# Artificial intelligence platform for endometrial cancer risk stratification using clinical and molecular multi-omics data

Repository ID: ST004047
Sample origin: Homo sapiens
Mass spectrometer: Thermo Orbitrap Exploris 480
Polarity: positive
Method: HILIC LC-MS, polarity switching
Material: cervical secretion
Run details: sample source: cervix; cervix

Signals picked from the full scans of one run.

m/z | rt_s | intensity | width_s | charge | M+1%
119.085 | 49 | 4.2e5 | 10 | - | -
418.259 | 49 | 3.9e5 | 4 | - | -
511.376 | 49 | 3.7e5 | 5 | - | -
200.128 | 49 | 3.3e5 | 5 | - | -
316.173 | 49 | 3.3e5 | 3 | - | -
233.079 | 50 | 2.0e6 | 12 | - | -
376.259 | 50 | 1.2e6 | 9 | 1 | 26
389.251 | 50 | 7.5e5 | 5 | - | -
240.181 | 50 | 7.3e5 | 11 | - | -
620.905 | 50 | 6.9e5 | 12 | - | -
799.329 | 50 | 5.8e5 | 10 | - | -
506.849 | 50 | 5.4e5 | 5 | - | -
430.301 | 50 | 4.3e5 | 5 | - | -
416.215 | 50 | 4.3e5 | 7 | - | -
233.137 | 50 | 4.2e5 | 8 | - | -
209.165 | 50 | 4.1e5 | 11 | - | -
852.550 | 50 | 4.0e5 | 7 | - | -
117.091 | 50 | 3.6e5 | 7 | - | -
98.984 | 50 | 3.2e5 | 9 | - | -
301.216 | 50 | 3.2e5 | 11 | - | -
89.060 | 51 | 3.1e6 | 3 | - | -
227.176 | 51 | 2.9e6 | 22 | - | -
663.453 | 51 | 1.6e6 | 12 | 1 | 47
460.269 | 51 | 6.5e5 | 5 | - | -
278.248 | 51 | 4.7e5 | 10 | - | -
439.318 | 51 | 4.3e5 | 4 | - | -
750.011 | 51 | 3.2e5 | 6 | - | -
399.178 | 51 | 3.2e5 | 7 | - | -
493.259 | 51 | 3.0e5 | 5 | - | -
708.511 | 51 | 2.5e5 | 7 | - | -
133.086 | 51 | 2.3e6 | 4 | - | -
416.402 | 51 | 6.6e5 | 9 | - | -
411.287 | 51 | 3.3e5 | 6 | - | -
249.158 | 51 | 3.3e5 | 10 | - | -
757.999 | 51 | 3.2e5 | 3 | - | -
338.341 | 51 | 2.8e5 | 8 | - | -
326.342 | 51 | 2.6e5 | 5 | - | -
242.284 | 52 | 4.4e5 | 5 | - | -
529.224 | 52 | 3.4e5 | 4 | - | -
659.312 | 52 | 2.6e5 | 6 | - | -
483.344 | 53 | 9.8e5 | 6 | 1 | 35
244.264 | 53 | 8.4e5 | 5 | - | -
555.402 | 53 | 8.1e5 | 4 | - | -
621.408 | 53 | 4.6e5 | 9 | - | -
172.133 | 53 | 3.5e5 | 12 | - | -
455.313 | 53 | 1.0e6 | 5 | 1 | 27
247.094 | 53 | 4.8e5 | 14 | - | -
576.506 | 53 | 3.0e5 | 7 | - | -
87.044 | 53 | 2.5e5 | 10 | - | -
733.518 | 54 | 2.1e6 | 5 | 2 | 84
528.374 | 54 | 6.2e5 | 5 | - | -
549.352 | 54 | 5.8e5 | 7 | - | -
189.052 | 54 | 4.8e5 | 11 | - | -
468.368 | 54 | 4.8e5 | 3 | - | -
245.733 | 54 | 4.1e5 | 6 | - | -
382.467 | 54 | 3.5e5 | 5 | - | -
335.200 | 54 | 3.3e5 | 5 | - | -
104.071 | 54 | 2.7e5 | 6 | - | -
133.086 | 55 | 2.6e6 | 5 | - | -
81.045 | 55 | 1.3e6 | 12 | - | -
490.459 | 55 | 1.2e6 | 8 | 1 | 45
599.428 | 55 | 1.1e6 | 5 | - | -
112.896 | 55 | 8.0e5 | 6 | - | -
780.011 | 55 | 5.2e5 | 3 | - | -
519.042 | 55 | 5.0e5 | 4 | 3 | 98
527.402 | 55 | 5.0e5 | 5 | 2 | 76
800.333 | 55 | 4.5e5 | 9 | - | -
237.196 | 55 | 2.8e5 | 7 | - | -
499.339 | 55 | 2.4e6 | 5 | 1 | 26
151.096 | 55 | 2.2e6 | 11 | - | -
481.689 | 55 | 2.1e6 | 12 | 2 | 83
643.454 | 55 | 1.7e6 | 4 | 1 | 44
277.105 | 55 | 1.6e6 | 16 | - | -
593.379 | 55 | 1.5e6 | 4 | - | -
227.212 | 55 | 9.4e5 | 4 | - | -
549.416 | 55 | 9.2e5 | 5 | 2 | 67
210.185 | 55 | 8.5e5 | 4 | - | -
358.277 | 55 | 8.1e5 | 5 | - | -
521.322 | 55 | 6.4e5 | 3 | - | -
528.862 | 55 | 4.2e5 | 8 | - | -
84.081 | 55 | 3.6e5 | 13 | - | -
276.232 | 55 | 3.4e5 | 10 | - | -
293.211 | 55 | 3.2e5 | 9 | - | -
212.165 | 55 | 3.2e5 | 10 | - | -
265.158 | 55 | 3.1e5 | 6 | - | -
418.398 | 55 | 2.5e5 | 3 | - | -
755.531 | 56 | 2.1e6 | 4 | 2 | 79
637.405 | 56 | 1.7e6 | 4 | 1 | 31
871.329 | 56 | 1.2e6 | 12 | 1 | 88
565.348 | 56 | 9.8e5 | 4 | - | -
492.833 | 56 | 9.8e5 | 5 | 2 | 52
400.168 | 56 | 8.4e5 | 12 | 2 | 55
330.246 | 56 | 7.6e5 | 4 | - | -
422.285 | 56 | 7.3e5 | 5 | 2 | 53
258.279 | 56 | 5.4e5 | 5 | - | -
578.523 | 56 | 5.2e5 | 5 | - | -
962.371 | 56 | 5.1e5 | 11 | 1 | 80
653.377 | 56 | 4.9e5 | 4 | - | -
535.400 | 56 | 4.4e5 | 4 | - | -
665.434 | 56 | 4.3e5 | 3 | - | -
85.076 | 56 | 4.2e5 | 11 | - | -
826.536 | 56 | 4.2e5 | 4 | - | -
912.603 | 56 | 3.9e5 | 4 | - | -
136.940 | 56 | 3.2e5 | 5 | - | -
581.321 | 56 | 3.1e5 | 3 | - | -
509.699 | 56 | 3.0e5 | 3 | - | -
284.081 | 56 | 3.0e5 | 3 | - | -
158.060 | 56 | 2.9e5 | 9 | - | -
513.388 | 56 | 2.8e5 | 3 | - | -
380.425 | 56 | 2.5e5 | 5 | - | -
687.480 | 57 | 1.6e6 | 4 | 1 | 46
571.429 | 57 | 1.2e6 | 5 | 2 | 70
316.230 | 57 | 6.6e5 | 3 | - | -
214.253 | 57 | 6.2e5 | 9 | - | -
97.076 | 57 | 3.9e5 | 11 | - | -
130.065 | 57 | 3.3e5 | 10 | - | -
202.107 | 57 | 2.6e5 | 8 | - | -
436.168 | 57 | 2.4e6 | 11 | 2 | 65
275.049 | 57 | 1.8e6 | 5 | - | -
533.718 | 57 | 1.4e6 | 4 | 3 | 77
482.693 | 57 | 8.1e5 | 11 | - | -
557.414 | 57 | 7.0e5 | 5 | 2 | 59
895.575 | 57 | 6.8e5 | 4 | - | -
709.463 | 57 | 5.0e5 | 3 | - | -
697.403 | 57 | 5.0e5 | 4 | - | -
228.179 | 57 | 4.3e5 | 11 | - | -
456.804 | 57 | 3.8e5 | 5 | - | -
967.633 | 57 | 3.7e5 | 5 | - | -
563.383 | 57 | 2.9e5 | 7 | - | -
439.164 | 57 | 2.6e5 | 8 | - | -
587.392 | 58 | 3.2e6 | 5 | 1 | 31
305.157 | 58 | 2.6e6 | 19 | - | -
396.420 | 58 | 2.2e6 | 10 | 1 | 32
593.442 | 58 | 1.7e6 | 6 | 2 | 75
185.128 | 58 | 1.7e6 | 15 | - | -
731.507 | 58 | 1.6e6 | 5 | 1 | 38
681.432 | 58 | 1.5e6 | 4 | 1 | 29
177.112 | 58 | 1.2e6 | 16 | - | -
609.375 | 58 | 1.0e6 | 4 | - | -
352.246 | 58 | 9.4e5 | 13 | - | -
676.478 | 58 | 9.0e5 | 4 | 1 | 34
753.488 | 58 | 6.5e5 | 5 | - | -
432.297 | 58 | 6.1e5 | 7 | - | -
120.066 | 58 | 3.5e5 | 7 | - | -
615.455 | 59 | 2.7e6 | 5 | 2 | 71
218.212 | 59 | 2.0e6 | 3 | - | -
97.040 | 59 | 1.6e6 | 37 | - | -
777.543 | 59 | 1.4e6 | 5 | 2 | 94
239.093 | 59 | 1.0e6 | 7 | - | -
579.427 | 59 | 1.0e6 | 5 | 2 | 52
514.846 | 59 | 9.9e5 | 9 | - | -
328.233 | 59 | 8.2e5 | 9 | - | -
118.065 | 59 | 3.5e5 | 6 | - | -
145.076 | 59 | 3.5e5 | 7 | - | -
257.267 | 59 | 3.1e5 | 3 | - | -
703.475 | 59 | 3.0e6 | 6 | 1 | 37
813.574 | 59 | 2.8e6 | 3 | 2 | 89
284.207 | 59 | 1.1e6 | 14 | - | -
601.439 | 59 | 1.1e6 | 5 | 2 | 62
775.533 | 59 | 1.1e6 | 5 | - | -
620.403 | 59 | 1.0e6 | 16 | - | -
125.071 | 59 | 1.0e6 | 20 | - | -
444.298 | 59 | 9.5e5 | 3 | - | -
646.271 | 59 | 9.4e5 | 6 | 1 | 46
606.406 | 59 | 9.1e5 | 7 | 1 | 31
720.503 | 59 | 8.8e5 | 7 | - | -
653.402 | 59 | 8.0e5 | 4 | - | -
374.363 | 59 | 6.2e5 | 7 | - | -
416.286 | 59 | 5.2e5 | 9 | - | -
201.160 | 59 | 5.0e5 | 5 | - | -
490.322 | 59 | 3.4e5 | 5 | - | -
245.059 | 59 | 3.1e5 | 5 | - | -
317.211 | 59 | 2.5e5 | 11 | - | -
548.393 | 60 | 3.0e6 | 4 | 3 | 55
637.468 | 60 | 2.9e6 | 5 | 2 | 89
659.481 | 60 | 2.6e6 | 9 | 2 | 112
398.436 | 60 | 2.5e6 | 8 | 1 | 28
621.276 | 60 | 2.4e6 | 6 | 1 | 49
631.418 | 60 | 2.2e6 | 6 | 1 | 37
650.432 | 60 | 9.9e5 | 7 | - | -
429.314 | 60 | 9.8e5 | 10 | - | -
524.374 | 60 | 9.3e5 | 5 | 3 | 49
642.919 | 60 | 7.9e5 | 7 | - | -
530.287 | 60 | 5.4e5 | 3 | - | -
741.430 | 60 | 3.9e5 | 3 | - | -
623.452 | 61 | 1.5e6 | 7 | 2 | 78
300.290 | 61 | 1.4e6 | 3 | - | -
725.457 | 61 | 8.7e5 | 5 | 1 | 60
130.086 | 61 | 4.1e5 | 12 | - | -
256.264 | 61 | 1.7e6 | 8 | - | -
694.458 | 61 | 1.1e6 | 8 | - | -
114.066 | 61 | 8.5e5 | 26 | - | -
332.316 | 61 | 7.0e5 | 4 | - | -
479.323 | 61 | 6.6e5 | 5 | - | -
130.159 | 61 | 6.1e5 | 11 | - | -
120.081 | 61 | 3.1e5 | 11 | - | -
349.183 | 62 | 1.4e6 | 22 | - | -
799.558 | 62 | 6.9e5 | 5 | - | -
664.429 | 62 | 5.6e5 | 5 | 2 | 103
738.485 | 62 | 4.8e5 | 5 | - | -
682.497 | 63 | 1.2e6 | 9 | - | -
328.204 | 63 | 7.7e5 | 19 | - | -
372.259 | 63 | 7.6e5 | 10 | - | -
299.101 | 63 | 7.3e5 | 9 | - | -
319.303 | 63 | 6.7e5 | 5 | - | -
660.485 | 63 | 1.2e6 | 7 | - | -
539.050 | 63 | 7.7e5 | 6 | - | -
92.058 | 63 | 6.0e5 | 9 | - | -
478.321 | 64 | 1.9e6 | 7 | - | -
563.069 | 64 | 1.9e6 | 6 | 3 | 103
645.465 | 64 | 1.7e6 | 10 | 2 | 57
835.587 | 64 | 1.4e6 | 7 | 2 | 67
346.332 | 64 | 1.4e6 | 9 | - | -
321.131 | 64 | 1.4e6 | 18 | - | -
667.980 | 64 | 8.8e5 | 13 | - | -
218.093 | 64 | 5.9e5 | 13 | - | -
675.444 | 64 | 1.4e6 | 13 | - | -
617.244 | 64 | 1.3e6 | 15 | - | -
305.322 | 64 | 1.3e6 | 9 | - | -
747.500 | 64 | 1.2e6 | 13 | - | -
642.416 | 64 | 1.0e6 | 14 | - | -
466.311 | 64 | 9.7e5 | 5 | - | -
300.202 | 65 | 2.2e6 | 19 | - | -
318.315 | 65 | 9.2e5 | 8 | - | -
242.284 | 65 | 7.9e5 | 13 | - | -
113.071 | 65 | 6.1e5 | 15 | - | -
318.300 | 66 | 2.4e6 | 16 | - | -
836.588 | 66 | 8.3e5 | 7 | - | -
632.256 | 66 | 6.9e5 | 10 | - | -
428.373 | 66 | 5.3e5 | 8 | - | -
338.260 | 67 | 2.5e6 | 9 | - | -
305.326 | 67 | 1.8e6 | 9 | - | -
134.097 | 67 | 1.2e6 | 6 | - | -
339.264 | 67 | 9.4e5 | 4 | - | -
317.056 | 67 | 7.7e5 | 17 | - | -
134.095 | 67 | 6.4e5 | 10 | - | -
126.091 | 67 | 6.0e5 | 19 | - | -
372.232 | 67 | 5.4e5 | 13 | - | -
76.076 | 67 | 1.4e6 | 10 | - | -
541.213 | 67 | 1.3e6 | 11 | 1 | 57
618.250 | 67 | 8.6e5 | 16 | - | -
664.428 | 67 | 7.0e5 | 6 | - | -
822.072 | 67 | 6.3e5 | 6 | - | -
76.074 | 67 | 5.8e5 | 11 | - | -
488.324 | 68 | 1.1e6 | 7 | - | -
224.971 | 68 | 6.5e5 | 7 | - | -
703.508 | 69 | 2.6e6 | 12 | 2 | 99
577.744 | 69 | 1.6e6 | 7 | 3 | 63
304.336 | 69 | 1.3e6 | 9 | - | -
857.599 | 69 | 8.9e5 | 8 | - | -
112.059 | 69 | 8.4e5 | 32 | - | -
619.257 | 69 | 7.5e5 | 15 | - | -
554.059 | 69 | 7.5e5 | 5 | - | -
176.092 | 69 | 1.4e6 | 10 | - | -
667.478 | 69 | 1.1e6 | 12 | - | -
110.071 | 69 | 1.0e6 | 35 | - | -
279.232 | 69 | 5.5e5 | 17 | - | -
631.418 | 69 | 4.8e5 | 5 | - | -
302.284 | 70 | 1.3e6 | 13 | - | -
181.986 | 70 | 8.5e5 | 8 | - | -
113.046 | 70 | 7.0e5 | 44 | - | -
488.826 | 70 | 6.8e5 | 4 | - | -
112.896 | 70 | 6.8e5 | 6 | - | -
410.978 | 70 | 3.5e5 | 3 | - | -
222.134 | 70 | 6.9e5 | 9 | - | -
621.275 | 70 | 6.4e5 | 3 | - | -
154.086 | 70 | 5.7e5 | 11 | - | -
568.271 | 70 | 4.9e5 | 4 | - | -
72.044 | 70 | 3.9e5 | 27 | - | -
228.179 | 70 | 3.4e5 | 3 | - | -
316.285 | 70 | 2.7e5 | 7 | - | -
244.264 | 71 | 9.8e5 | 6 | - | -
500.831 | 71 | 5.3e5 | 6 | - | -
124.087 | 71 | 5.0e5 | 13 | - | -
247.094 | 71 | 4.0e5 | 19 | - | -
400.272 | 71 | 3.8e5 | 5 | - | -
204.123 | 71 | 3.7e5 | 9 | - | -
137.071 | 71 | 2.6e5 | 10 | - | -
365.157 | 72 | 1.3e6 | 25 | 1 | 22
88.076 | 72 | 6.6e5 | 11 | - | -
272.259 | 72 | 6.5e5 | 5 | - | -
160.097 | 72 | 5.7e5 | 11 | - | -
244.116 | 72 | 5.7e5 | 6 | - | -
416.257 | 72 | 4.6e5 | 3 | - | -
266.160 | 72 | 3.8e5 | 11 | - | -
668.482 | 72 | 3.8e5 | 4 | - | -
531.237 | 72 | 2.9e5 | 9 | - | -
782.512 | 72 | 2.8e5 | 8 | - | -
434.286 | 72 | 2.6e5 | 5 | - | -
87.055 | 72 | 2.4e5 | 10 | - | -
439.191 | 72 | 2.8e6 | 13 | 1 | 42
83.060 | 72 | 1.8e6 | 38 | - | -
116.071 | 72 | 1.7e6 | 12 | - | -
206.139 | 72 | 1.4e6 | 15 | - | -
284.332 | 72 | 9.7e5 | 7 | - | -
188.128 | 72 | 9.4e5 | 13 | - | -
85.076 | 72 | 7.1e5 | 14 | - | -
128.071 | 72 | 6.5e5 | 7 | - | -
156.102 | 72 | 4.4e5 | 8 | - | -
289.257 | 72 | 3.5e5 | 7 | - | -
194.139 | 72 | 3.0e5 | 22 | - | -
173.078 | 72 | 2.7e5 | 5 | - | -
115.050 | 72 | 2.6e5 | 4 | - | -
70.065 | 72 | 2.5e5 | 12 | - | -
150.112 | 72 | 2.5e5 | 8 | - | -
508.303 | 72 | 2.4e5 | 9 | - | -
725.521 | 73 | 2.8e6 | 15 | 2 | 67
153.066 | 73 | 2.6e6 | 15 | - | -
227.212 | 73 | 9.0e5 | 8 | - | -
210.185 | 73 | 7.0e5 | 9 | - | -
317.056 | 73 | 6.4e5 | 27 | - | -
276.269 | 73 | 5.4e5 | 7 | - | -
173.128 | 73 | 5.0e5 | 10 | - | -
294.243 | 73 | 4.3e5 | 11 | - | -
127.050 | 73 | 3.7e5 | 26 | - | -
569.069 | 73 | 3.7e5 | 7 | - | -
178.107 | 73 | 3.5e5 | 20 | - | -
844.086 | 73 | 3.4e5 | 7 | - | -
372.293 | 73 | 3.1e5 | 3 | - | -
769.483 | 73 | 2.7e5 | 7 | - | -
616.270 | 73 | 2.6e5 | 5 | - | -
762.592 | 74 | 3.3e5 | 8 | - | -
840.587 | 74 | 2.5e5 | 11 | - | -
756.552 | 74 | 2.4e5 | 5 | - | -
350.187 | 74 | 2.4e5 | 8 | - | -
689.491 | 74 | 1.0e6 | 15 | 2 | 91
880.114 | 74 | 5.3e5 | 10 | - | -
288.142 | 74 | 3.6e5 | 11 | - | -
458.472 | 75 | 2.5e6 | 4 | 1 | 46
275.049 | 75 | 1.7e6 | 15 | 1 | 15
357.232 | 75 | 9.8e5 | 7 | 1 | 22
568.401 | 75 | 5.9e5 | 11 | 3 | 121
129.066 | 75 | 5.1e5 | 16 | - | -
625.519 | 75 | 3.3e5 | 24 | - | -
102.055 | 75 | 2.8e5 | 17 | - | -
504.337 | 75 | 2.7e5 | 8 | - | -
728.558 | 75 | 2.7e5 | 10 | - | -
422.787 | 75 | 2.6e5 | 11 | - | -
130.086 | 76 | 2.1e6 | 10 | - | -
148.097 | 76 | 1.5e6 | 10 | - | -
228.121 | 76 | 9.3e5 | 11 | - | -
510.338 | 76 | 8.7e5 | 8 | - | -
791.527 | 76 | 8.5e5 | 21 | - | -
174.112 | 76 | 5.2e5 | 12 | - | -
429.315 | 76 | 5.0e5 | 18 | - | -
629.548 | 76 | 4.2e5 | 28 | - | -
236.132 | 76 | 3.8e5 | 8 | - | -
246.152 | 76 | 3.4e5 | 14 | - | -
154.050 | 76 | 8.5e5 | 10 | - | -
876.683 | 76 | 6.2e5 | 12 | 1 | 65
258.279 | 76 | 4.8e5 | 4 | - | -
140.045 | 76 | 3.0e5 | 15 | - | -
390.259 | 76 | 2.5e5 | 4 | - | -
592.419 | 77 | 1.5e6 | 8 | 3 | 83
250.165 | 77 | 1.1e6 | 22 | - | -
272.147 | 77 | 8.9e5 | 22 | - | -
879.613 | 77 | 6.4e5 | 7 | - | -
422.286 | 77 | 5.3e5 | 11 | - | -
330.336 | 77 | 3.9e5 | 13 | - | -
878.697 | 77 | 3.4e5 | 20 | - | -
586.744 | 77 | 2.8e5 | 5 | - | -
144.102 | 78 | 2.0e6 | 15 | 1 | 9
319.283 | 78 | 1.6e6 | 11 | - | -
106.086 | 78 | 1.2e6 | 7 | - | -
393.209 | 78 | 8.3e5 | 28 | - | -
510.839 | 78 | 5.4e5 | 8 | - | -
846.635 | 78 | 4.4e5 | 16 | - | -
304.319 | 78 | 4.0e5 | 18 | - | -
147.076 | 78 | 4.0e5 | 8 | - | -
192.123 | 78 | 3.8e5 | 12 | - | -
727.025 | 78 | 3.6e5 | 13 | - | -
468.368 | 78 | 3.5e5 | 10 | - | -
416.285 | 78 | 2.9e5 | 15 | - | -
277.216 | 78 | 2.8e5 | 25 | - | -
874.668 | 78 | 2.7e5 | 10 | - | -
136.039 | 78 | 2.6e5 | 9 | - | -
405.053 | 78 | 2.4e5 | 4 | - | -
747.535 | 78 | 2.0e6 | 13 | - | -
416.402 | 78 | 1.1e6 | 3 | 1 | 32
711.505 | 78 | 1.1e6 | 15 | - | -
409.183 | 78 | 1.0e6 | 17 | - | -
796.281 | 78 | 9.0e5 | 11 | - | -
736.495 | 78 | 3.7e5 | 14 | - | -
71.060 | 78 | 3.6e5 | 25 | - | -
664.458 | 78 | 3.6e5 | 24 | - | -
559.472 | 78 | 2.9e5 | 13 | - | -
575.467 | 78 | 2.8e5 | 17 | - | -
202.107 | 78 | 2.4e5 | 9 | - | -
749.038 | 79 | 3.9e5 | 17 | - | -
792.531 | 79 | 3.9e5 | 13 | - | -
125.071 | 80 | 1.1e6 | 26 | - | -
162.112 | 80 | 8.6e5 | 10 | - | -
183.077 | 80 | 8.2e5 | 7 | - | -
478.313 | 80 | 3.3e5 | 20 | - | -
237.196 | 80 | 3.1e5 | 26 | - | -
310.186 | 80 | 2.8e5 | 10 | - | -
165.066 | 80 | 8.6e5 | 7 | - | -
299.101 | 80 | 7.1e5 | 14 | - | -
797.285 | 80 | 6.0e5 | 8 | 1 | 32
265.159 | 80 | 3.1e5 | 7 | - | -
